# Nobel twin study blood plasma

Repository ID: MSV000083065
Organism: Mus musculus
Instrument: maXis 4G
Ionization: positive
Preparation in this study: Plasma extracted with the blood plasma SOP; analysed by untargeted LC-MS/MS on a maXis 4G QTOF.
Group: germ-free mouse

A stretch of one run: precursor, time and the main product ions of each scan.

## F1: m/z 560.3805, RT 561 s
121.0692:281 133.0878:180 152.0592:359 154.9372:209 156.9451:227 159.1175:191 165.0888:174 166.9763:233 177.1141:203 219.0726:180 229.0693:203 233.1903:455 281.1187:239 306.0961:191 359.1673:191 367.8289:215 387.2519:191 399.3157:180 498.2623:215 506.9829:227 512.5270:311 515.3479:305 519.8029:275 536.2760:203 537.9565:191 539.7170:245 544.3896:197 560.3851:999

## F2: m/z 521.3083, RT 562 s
80.9504:14 104.1087:106 125.0103:11 168.9166:11 184.0743:192 185.0780:33 191.0170:16 196.1024:11 199.0574:28 205.0486:11 217.0234:11 243.1250:12 281.0963:11 293.1422:12 321.0049:13 369.2539:12 383.1368:14 404.9960:14 409.1893:15 419.9482:18 440.2673:21 457.1999:13 461.1876:12 506.3544:18 507.3805:13 507.4468:15 513.5909:13 521.3076:999

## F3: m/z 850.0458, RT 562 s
113.0625:69 118.9246:77 153.0904:67 166.0471:65 182.9544:65 184.0708:136 216.9587:105 254.9662:73 324.9088:71 343.8952:85 367.6569:89 438.2331:71 452.9520:97 476.8445:73 546.3817:79 622.0200:67 626.1392:79 649.7426:105 675.9762:182 693.0330:87 737.5342:73 775.3912:73 791.7579:83 808.0065:999 808.9954:215 809.9991:75 846.5040:101 850.0361:83

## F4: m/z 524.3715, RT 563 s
79.0536:32 86.0973:30 98.9804:32 99.1195:37 104.1088:296 114.9508:33 124.9975:47 166.0645:46 177.0879:33 184.0741:537 185.0825:42 211.0970:31 258.1085:37 273.0641:33 328.9808:32 341.8158:38 348.8614:32 372.8966:39 381.2038:34 458.8422:39 459.5042:34 472.2848:33 476.0144:31 506.3567:42 507.3656:47 521.3048:999 522.3148:338 524.3754:845

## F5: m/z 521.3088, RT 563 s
104.1082:261 124.9998:38 131.0004:25 163.0109:37 183.9635:32 184.0746:351 185.0851:24 190.1787:24 223.0068:29 258.1079:53 264.2704:27 284.9391:26 286.1500:35 306.9660:26 321.1706:29 369.9534:27 383.2197:28 393.3096:24 396.8112:27 399.0079:26 427.1252:24 438.2773:24 459.1509:25 501.9831:44 502.3440:24 506.3671:32 507.9909:25 521.3081:999

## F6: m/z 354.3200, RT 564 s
75.0277:292 76.9918:116 93.0383:88 115.0588:85 115.0744:128 131.0888:177 133.9283:110 135.0861:122 147.0791:140 149.0522:82 156.1361:122 157.1112:88 187.1534:113 197.0813:88 211.0674:82 219.0050:119 245.2220:107 247.0844:97 262.7965:94 268.1252:85 271.2315:85 285.2642:104 307.2700:113 313.2738:88 314.2959:128 331.3034:999 333.1759:91 334.2959:85

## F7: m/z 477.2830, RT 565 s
88.0390:35 148.9183:45 163.0031:58 166.9428:29 172.8745:32 175.0241:31 181.0838:31 223.1113:29 234.9689:29 235.0625:33 260.7950:31 313.1323:31 314.2332:30 316.1734:54 338.1889:42 356.8761:45 359.2534:43 361.1334:29 362.9237:30 363.1805:40 391.8313:30 396.1697:31 401.7859:37 422.0891:32 475.1897:38 475.3170:46 475.7518:30 477.2827:999

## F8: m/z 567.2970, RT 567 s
80.9486:50 239.0893:58 277.1849:50 291.1677:67 299.1148:54 325.2075:51 340.1467:45 343.1685:52 343.7755:61 352.2123:67 371.2290:54 391.1949:88 392.2041:80 406.2089:81 421.2332:157 422.2437:61 446.8988:61 461.2335:54 473.2259:70 476.2772:56 479.2469:184 494.0729:56 494.2661:146 499.7448:50 546.2524:47 565.2100:83 565.3381:672 567.2967:999

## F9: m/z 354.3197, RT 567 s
75.0271:160 85.0464:94 89.0430:89 111.1186:81 113.0819:92 117.0747:113 131.0895:100 147.9497:72 167.0909:83 168.1110:87 181.0882:85 200.9158:87 201.0357:81 201.1104:70 226.9023:111 226.9323:77 237.0801:111 245.2301:70 263.8737:115 308.9129:104 313.2245:81 313.2768:124 313.2995:166 314.3104:79 331.3072:999 332.3130:213 349.3224:160 354.3208:283

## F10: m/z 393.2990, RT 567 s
86.0636:77 157.0861:116 159.0513:71 167.0280:119 167.1099:89 168.9828:113 189.0197:113 197.0465:149 207.1013:113 215.0764:119 223.0446:74 224.9445:86 231.8481:77 251.1269:71 255.1596:178 265.9540:98 276.0087:68 293.1732:77 323.3262:92 339.0609:119 351.2850:190 353.2806:98 355.1887:98 359.2818:214 371.2290:107 373.3000:86 373.6663:166 393.2969:999

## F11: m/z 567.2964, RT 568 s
136.0517:100 162.9470:93 167.0714:73 176.9769:73 193.0323:80 235.1227:98 285.1260:83 309.1185:80 312.1514:78 341.1515:73 345.2244:73 369.3293:130 392.1979:120 407.2239:218 407.2893:168 418.8725:73 421.2282:198 425.3466:108 435.2638:103 462.9870:103 479.2349:276 480.2511:181 494.2642:70 514.6855:70 527.9913:95 564.1014:123 565.3345:999 567.3022:620

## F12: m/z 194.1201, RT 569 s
91.9679:119 107.9652:116 108.9639:70 109.9625:95 113.9436:85 116.9647:49 135.0477:201 135.0828:93 135.1165:103 137.1592:34 153.9488:62 164.9842:83 169.9625:70 171.9397:75 172.9897:83 194.1187:999

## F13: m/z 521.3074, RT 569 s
86.0970:88 104.1081:230 164.9290:64 170.0614:59 178.9706:59 184.0742:412 184.9503:66 197.1298:72 204.9511:70 205.0510:96 205.0934:59 205.1257:88 225.0463:92 233.0679:59 252.8219:61 305.0668:70 351.2478:64 355.3235:68 401.2591:66 406.1064:81 430.9222:88 459.2055:88 486.2281:64 502.3435:72 503.2363:70 503.3036:75 519.2810:66 521.3093:999

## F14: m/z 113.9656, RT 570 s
91.0024:502 91.9998:145 100.0041:151 100.9346:72 101.0089:135 103.0114:157 113.9649:999

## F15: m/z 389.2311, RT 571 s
109.0578:76 116.0037:59 133.0863:80 157.0652:72 192.0679:122 194.9614:76 197.0134:72 206.8978:72 219.2082:76 227.0868:74 233.1027:61 233.1456:63 253.9425:74 256.9213:82 276.1203:76 281.0551:72 281.8878:59 283.0309:105 295.0785:101 314.9212:69 325.1705:80 329.0036:59 331.0683:63 331.1729:84 346.1747:76 366.9797:63 369.9706:59 389.2367:999

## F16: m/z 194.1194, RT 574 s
95.0176:144 98.9733:115 108.9609:144 135.0454:712 135.1152:109 143.9733:124 151.9379:93 151.9536:109 152.9333:96 152.9883:102 169.9661:160 178.9873:102 194.1205:999

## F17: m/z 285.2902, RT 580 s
84.9396:580 109.0881:451 111.0845:532 115.9594:548 130.1585:983 161.0738:548 174.9061:757 186.0042:999 187.0297:596 190.8448:467 219.0824:677 243.0547:548 261.1513:419 265.9408:532 266.2573:596 267.2688:435 272.8809:596 281.0587:177

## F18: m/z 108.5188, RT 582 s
77.9987:224 78.0568:78 86.0082:155 87.0054:999 88.9534:78 90.9044:107 96.0098:295 97.0127:95 98.0136:167 98.9590:134 99.9504:66

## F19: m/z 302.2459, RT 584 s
98.0172:70 99.0420:54 99.0531:62 115.0728:54 115.9550:78 125.9848:70 134.9635:78 138.0570:171 172.9917:109 175.0307:276 181.0863:66 191.0773:183 209.0879:338 213.1161:140 220.9089:89 221.8787:101 236.0907:101 246.8640:101 280.9040:101 284.1776:167 284.9325:93 300.1804:155 300.2863:113 302.2494:999

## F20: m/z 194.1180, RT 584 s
112.9916:88 117.0016:91 131.0009:134 133.9706:86 135.0470:214 137.0990:68 140.9526:117 149.0171:163 149.0799:123 153.9382:114 157.0144:71 160.9556:120 167.0686:77 169.9739:91 194.1204:999

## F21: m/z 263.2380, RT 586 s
87.0426:645 97.1027:553 107.0921:615 109.1020:999 113.0891:323 123.1193:569 125.0961:523 166.9221:215 180.8849:507 183.8302:400 189.1664:507 193.0244:400 194.9980:553 223.0317:400 224.0574:569 242.8683:261 245.2236:584 254.8378:277 259.0086:492

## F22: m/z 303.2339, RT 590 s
79.0560:142 81.0752:88 94.0741:75 107.0857:147 116.9934:90 118.0799:84 119.0885:103 121.1045:77 133.0983:283 135.0775:77 135.0904:77 137.0287:77 145.1028:80 152.9750:77 161.1309:80 161.9862:88 181.1253:105 185.1340:92 189.1638:170 208.1543:80 209.1548:77 215.1497:111 219.0403:96 225.1160:90 251.0414:82 286.2219:134 301.1388:103 303.2350:999

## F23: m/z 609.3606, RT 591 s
123.0799:135 125.0340:106 151.1201:135 155.1070:100 208.9803:97 235.0963:103 269.8524:112 273.1794:94 317.1028:144 322.7493:120 333.1587:120 355.1452:100 372.1165:106 390.1094:123 391.2873:115 394.1859:103 397.9052:109 406.2433:115 419.6917:126 471.1162:118 531.0130:123 542.2417:100 554.5647:118 567.5256:109 575.6828:106 590.3771:100 606.3864:141 609.3525:999

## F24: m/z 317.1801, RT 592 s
81.0677:89 104.9510:68 119.0499:64 133.0361:59 147.0127:80 147.1165:77 155.9058:86 158.0258:50 163.1501:75 166.0627:84 180.0177:61 191.8817:48 199.0687:46 209.1552:50 213.0656:91 223.9778:48 239.0895:48 276.1910:43 279.0171:82 279.2312:143 284.1665:91 285.2291:77 291.8990:75 292.1346:59 295.0041:71 297.1228:59 315.1824:75 317.1790:999

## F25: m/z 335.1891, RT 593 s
85.1026:198 89.0584:157 91.0566:184 99.0793:166 116.9848:180 121.0980:180 128.9638:203 135.1161:189 136.9319:157 142.0110:198 181.0293:161 186.9877:184 193.9991:161 195.1770:198 201.0099:166 211.1123:166 214.0094:170 226.0474:184 234.0708:166 266.0777:170 280.1187:166 295.9927:180 318.1906:170 319.2269:161 321.3131:626 329.1141:285 333.1567:999 335.1931:170

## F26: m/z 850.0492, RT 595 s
89.0646:58 111.9820:56 124.9996:47 155.1444:43 157.9534:43 184.9809:43 191.1291:47 207.0948:43 227.9348:84 228.9142:71 234.9662:66 245.9370:107 246.9247:47 359.9489:69 410.1354:54 410.2202:65 451.9572:58 464.3082:51 583.9691:51 583.9977:54 675.9814:136 676.9969:50 730.5904:44 808.0063:999 809.0090:121 810.0111:65 830.4335:55 850.0366:229

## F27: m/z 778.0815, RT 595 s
164.0812:174 171.9352:135 175.9884:161 177.0530:169 181.0830:174 184.0735:275 185.0676:152 197.0873:152 210.9297:224 245.8824:174 245.9390:131 246.9223:144 267.1547:144 307.1490:178 379.0024:131 391.2436:199 398.2393:199 416.9932:140 437.2082:152 540.0302:203 564.9168:152 571.3807:182 611.1708:131 693.8312:152 693.9919:999 694.9959:135 736.0450:483 737.4089:135

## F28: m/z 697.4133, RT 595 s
80.9495:116 126.0267:109 133.0862:126 147.0815:164 173.1341:116 179.1041:109 184.0745:245 230.9791:123 245.9333:126 255.1249:112 258.1622:133 295.8748:109 310.7602:112 310.9609:130 329.0602:130 339.1723:112 357.1871:126 372.1767:157 379.1858:102 381.1498:147 394.2978:123 406.9194:102 465.0956:116 467.8215:119 514.7452:102 660.3729:123 694.4594:164 697.4080:999

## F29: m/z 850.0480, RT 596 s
113.0608:45 120.9601:63 140.0705:49 154.9951:46 184.0761:54 200.9408:59 207.0524:50 216.1131:63 236.9700:80 240.9164:45 247.9344:50 299.9418:53 340.0031:51 451.9429:90 485.8676:47 531.2744:58 541.6896:67 543.9636:79 545.2108:45 563.9674:74 675.9830:69 678.1771:61 686.5447:54 808.0043:999 809.0032:188 809.0791:54 835.6268:58 850.0410:244

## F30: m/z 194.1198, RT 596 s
82.9486:113 84.9395:68 107.9619:289 109.9581:129 110.0276:29 116.9745:60 132.9373:47 133.0956:97 135.0469:189 137.1306:76 143.9220:63 152.9532:100 154.9656:63 164.9674:42 165.1149:105 167.0406:121 169.9617:42 171.9620:107 172.9447:94 194.1187:999

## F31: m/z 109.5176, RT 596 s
77.0030:83 77.9986:121 78.9990:64 80.9385:55 82.9373:98 83.9985:97 86.0067:278 87.0052:999 88.0070:102 95.0131:151 96.0106:891 97.0112:136 98.0005:85 98.0157:102 99.0144:329 105.0134:38 106.0152:170

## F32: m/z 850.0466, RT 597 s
173.9843:84 175.9910:153 184.0742:153 185.9509:77 207.0252:79 211.0897:109 227.0032:79 227.9286:156 245.1058:86 247.9344:79 248.9201:246 251.0205:88 317.9352:172 319.1436:79 326.8551:100 339.9628:84 359.9515:102 393.2910:93 415.2287:86 418.8696:91 474.8232:81 480.0179:132 506.7823:95 525.1950:86 807.9999:999 808.9399:84 809.0043:346 850.0562:423

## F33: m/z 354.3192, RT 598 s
75.0277:93 80.9527:51 93.0371:50 101.0429:125 117.0746:121 121.0685:94 131.0889:127 135.0812:59 137.1042:57 147.0886:87 149.9415:48 154.9710:50 177.1257:55 180.0805:51 184.8627:60 184.9608:61 250.9342:52 284.2226:72 295.2739:48 295.2968:61 313.2930:317 314.2971:101 331.3043:999 332.3048:511 333.3090:99 349.3110:135 352.3210:179 354.3215:464

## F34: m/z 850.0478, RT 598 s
173.9692:45 175.9893:46 184.0774:81 212.9170:36 229.0163:54 229.9560:46 247.0251:50 317.9399:65 329.9744:36 349.0882:37 349.2762:36 353.0680:38 370.9737:37 427.9782:49 434.9163:49 451.9435:42 471.9677:46 485.9927:51 559.1938:36 563.9669:49 565.1351:36 583.9937:45 671.5196:38 807.6013:40 808.0025:999 809.0104:176 810.0129:54 850.0506:177

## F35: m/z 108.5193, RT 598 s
77.0020:187 78.0002:219 80.9367:140 86.0123:201 87.0064:999 87.1021:56 95.0130:215 96.0100:980 98.0154:453 99.9486:168 105.0139:173

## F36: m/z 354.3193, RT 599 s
75.0264:129 77.0064:183 93.0357:75 99.0624:116 101.0431:146 104.0848:52 117.0740:117 131.0913:349 132.0879:94 140.0884:74 140.9988:68 147.0860:84 153.1181:52 167.0038:53 223.0924:66 260.0512:57 295.2864:72 297.2848:52 313.2939:306 314.3015:63 315.2008:58 331.3021:999 332.3066:212 333.1579:79 333.3016:121 349.3092:166 352.3215:81 354.3222:644

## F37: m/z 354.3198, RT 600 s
75.0262:112 77.0035:95 95.0177:130 99.0656:121 101.0428:92 129.0738:115 131.9285:101 132.0946:112 135.0844:193 145.1094:176 147.0833:121 215.0765:132 223.0426:115 230.1374:147 232.9966:86 233.0742:95 240.1524:98 295.2850:285 305.9974:86 313.2906:386 314.2961:193 318.9838:98 329.2872:86 331.3033:999 332.3095:547 334.8676:127 349.3062:259 354.3238:282

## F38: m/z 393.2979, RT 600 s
80.9500:67 99.0475:77 107.9705:110 138.9829:77 139.0050:77 149.0235:84 157.0147:57 184.9488:65 191.1413:51 198.8982:57 207.0660:53 213.1224:110 223.1385:80 227.0582:61 228.8206:61 248.9406:49 249.1593:67 290.2230:67 295.1287:100 334.1320:57 347.2994:73 353.2827:59 359.2930:124 359.7807:61 362.7948:63 368.2887:122 391.2075:61 393.3004:999

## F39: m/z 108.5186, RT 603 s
86.0073:45 87.0046:999 87.0277:71 96.0085:189 98.0153:94 99.0141:63 105.0149:69

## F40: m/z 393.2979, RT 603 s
150.0627:55 154.9846:46 169.0527:55 191.0846:80 196.9513:53 224.1732:57 226.1296:80 242.0481:80 244.9418:78 261.0949:69 265.2396:72 275.1633:57 279.1205:69 290.9797:44 297.0110:51 313.2301:55 327.8675:80 333.8904:55 338.1245:50 350.1982:51 350.2776:88 358.2110:67 359.2758:57 369.2924:53 370.9054:76 379.3134:71 391.2004:88 393.3005:999

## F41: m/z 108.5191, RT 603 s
77.0039:123 78.0005:270 80.9304:42 80.9432:121 86.0086:153 87.0053:999 88.0075:72 90.9082:44 95.0137:121 96.0094:446 96.9971:29 98.0135:93 101.0911:19 105.0132:61

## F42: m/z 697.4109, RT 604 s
93.0756:184 155.0694:172 177.1151:139 188.9724:151 192.8938:119 209.0798:172 219.1634:147 237.0106:213 239.0244:143 245.2279:115 251.1539:147 256.0292:172 271.1168:135 279.9127:147 280.9891:192 300.7731:164 334.9600:119 338.8564:147 540.9440:131 556.9958:135 568.3043:135 614.8227:151 627.5233:139 643.3234:139 662.1415:147 663.8093:192 680.1876:201 697.4114:999

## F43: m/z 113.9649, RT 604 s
86.0603:100 90.0030:172 90.9500:441 91.0028:710 92.0023:407 92.9976:31 94.0039:86 97.0667:74 99.0101:117 100.0086:120 101.0044:120 102.9567:89 108.9602:115 113.9659:999

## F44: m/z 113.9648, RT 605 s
81.9971:236 83.0600:170 90.0047:464 90.9495:156 91.0019:999 99.0090:290 100.9438:107 101.0132:165 102.0122:178 103.9454:138 108.9590:94 113.9659:843

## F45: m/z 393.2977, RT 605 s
114.9527:101 123.0419:91 135.0087:133 138.9914:185 144.9910:104 159.0798:120 163.1137:97 193.0879:101 217.1215:123 217.1937:97 225.9165:152 231.1592:149 240.1523:94 249.1184:136 256.8541:101 281.1695:110 305.3153:123 343.9462:107 349.8949:88 350.2716:140 353.1816:143 359.7797:126 372.7964:123 386.7804:110 387.3074:136 390.7897:91 391.1820:104 393.2945:999

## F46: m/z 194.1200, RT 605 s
97.1052:188 107.9645:116 116.9688:106 132.0015:125 135.0499:507 136.0480:81 139.9454:94 149.9397:75 150.9710:103 151.1142:41 152.9463:63 160.0911:56 167.1430:97 167.9650:88 168.9468:75 194.1190:999

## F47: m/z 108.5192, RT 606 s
77.9991:263 86.0056:71 87.0068:999 95.0098:319 96.0111:424 97.0122:90 97.9347:111 98.0141:254 98.9506:53 99.9481:102

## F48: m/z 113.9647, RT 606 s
90.9492:90 91.0023:651 92.0905:53 97.0626:135 99.0084:156 100.0106:164 100.9449:102 101.0049:323 104.9575:156 107.9434:119 108.0151:299 108.9597:176 109.0142:180 111.9964:168 113.9649:999

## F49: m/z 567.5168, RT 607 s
111.0668:83 111.0848:80 117.9613:78 119.0895:117 136.0508:119 137.0972:85 182.9752:92 189.0053:106 191.0042:80 191.1276:83 197.0802:87 197.7989:94 209.0756:92 209.2006:122 238.9931:83 245.1494:101 251.1617:90 269.1382:113 295.1949:92 308.1470:85 315.1690:92 337.2177:85 341.1665:87 393.2903:90 542.0597:83 549.5173:149 565.3353:641 567.5186:999

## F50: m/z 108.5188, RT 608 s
77.9982:45 81.0049:143 87.0058:999 90.9050:102 95.0122:124 96.0109:589 98.0151:159 104.0159:35 105.0158:156

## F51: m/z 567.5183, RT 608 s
109.1011:79 116.9219:67 123.0430:77 145.9977:90 178.9628:71 184.0745:117 207.1005:90 213.0189:69 226.0907:105 238.1216:71 251.1807:67 301.0159:67 331.1303:69 332.2070:69 333.1734:102 390.1637:86 395.2467:111 398.0244:65 407.2141:71 411.2178:67 443.7873:82 504.3332:75 525.2956:71 527.9945:153 565.2816:115 565.3362:537 565.4327:134 567.5167:999
